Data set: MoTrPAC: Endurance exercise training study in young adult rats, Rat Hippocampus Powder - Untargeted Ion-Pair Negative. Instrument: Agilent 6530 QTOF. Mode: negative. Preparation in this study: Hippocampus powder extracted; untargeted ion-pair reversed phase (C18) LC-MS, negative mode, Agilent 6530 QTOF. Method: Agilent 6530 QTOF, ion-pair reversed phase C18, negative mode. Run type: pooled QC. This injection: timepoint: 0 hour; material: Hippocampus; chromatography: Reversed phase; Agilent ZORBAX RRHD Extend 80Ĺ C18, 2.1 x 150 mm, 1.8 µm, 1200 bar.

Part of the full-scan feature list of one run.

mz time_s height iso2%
546.974 514 6.6e2 -
608.031 515 1.4e3 -
461.995 515 1.3e3 -
797.103 515 1.2e3 -
690.033 515 9.9e2 -
901.024 515 9.8e2 -
899.626 515 8.9e2 -
823.062 515 8.4e2 -
749.040 515 7.6e2 -
535.020 516 2.2e3 -
970.033 516 1.6e3 -
116.929 516 9.3e2 -
964.017 516 9.2e2 -
985.996 516 7.8e2 -
1006.963 516 7.7e2 -
509.996 516 6.9e2 -
1096.286 517 1.3e3 -
1055.008 517 9.2e2 -
817.043 517 6.5e2 -
1051.947 518 1.3e3 -
537.995 518 1.1e3 -
898.046 518 8.7e2 -
130.944 519 2.3e3 -
59.015 521 1.2e3 -
504.998 522 8.1e2 -
132.924 523 8.4e2 -
463.013 526 1.1e3 -
685.967 526 9.2e2 -
422.997 526 8.1e2 -
507.973 526 7.4e2 -
545.014 528 7.5e2 -
504.999 530 1.3e3 -
587.004 530 8.5e2 -
243.899 531 7.0e2 -
734.068 541 2.1e3 -
753.080 541 1.1e3 -
1024.151 541 9.2e2 -
115.921 541 8.1e2 -
940.199 541 7.6e2 -
996.170 541 7.1e2 -
762.068 542 2.3e3 -
671.076 542 1.3e3 -
972.178 542 7.0e2 -
844.358 543 2.0e3 37
978.978 543 1.2e3 -
961.685 543 9.6e2 -
731.100 543 8.6e2 -
667.067 544 1.4e3 68
802.311 544 1.1e3 -
733.051 544 9.3e2 -
736.027 544 6.5e2 -
734.063 545 1.8e3 -
667.063 545 1.5e3 -
728.157 545 1.0e3 -
950.193 545 8.8e2 -
926.005 545 8.1e2 -
939.199 545 7.6e2 -
776.198 545 6.9e2 -
678.090 545 6.8e2 -
661.127 545 6.6e2 -
576.106 546 1.3e3 -
826.106 546 1.1e3 -
847.046 547 1.5e3 -
756.051 547 1.3e3 -
1003.171 547 1.1e3 -
982.018 547 8.1e2 -
346.058 547 7.3e2 -
817.162 548 1.7e3 -
932.022 548 8.8e2 -
734.142 551 1.1e3 -
866.144 552 1.6e3 -
714.114 552 1.4e3 -
888.128 552 1.2e3 -
117.020 552 1.0e3 -
844.161 553 2.2e3 -
822.180 553 1.8e3 -
1055.199 553 7.2e2 -
1077.177 553 6.8e2 -
712.161 554 2.2e3 -
862.152 554 1.3e3 -
651.114 554 9.3e2 -
840.169 554 6.6e2 -
536.068 555 1.2e3 -
645.332 556 8.8e2 -
635.123 558 1.3e3 -
846.158 558 1.1e3 -
161.913 558 7.5e2 -
698.118 559 1.8e3 -
798.065 560 1.9e3 -
626.051 560 1.0e3 -
956.075 560 7.0e2 -
861.073 561 1.5e3 -
609.012 561 1.2e3 -
883.238 561 9.8e2 -
841.961 561 9.4e2 -
1191.029 561 9.1e2 -
926.941 561 8.4e2 -
756.986 562 1.9e3 -
839.092 562 1.6e3 -
665.989 562 1.4e3 -
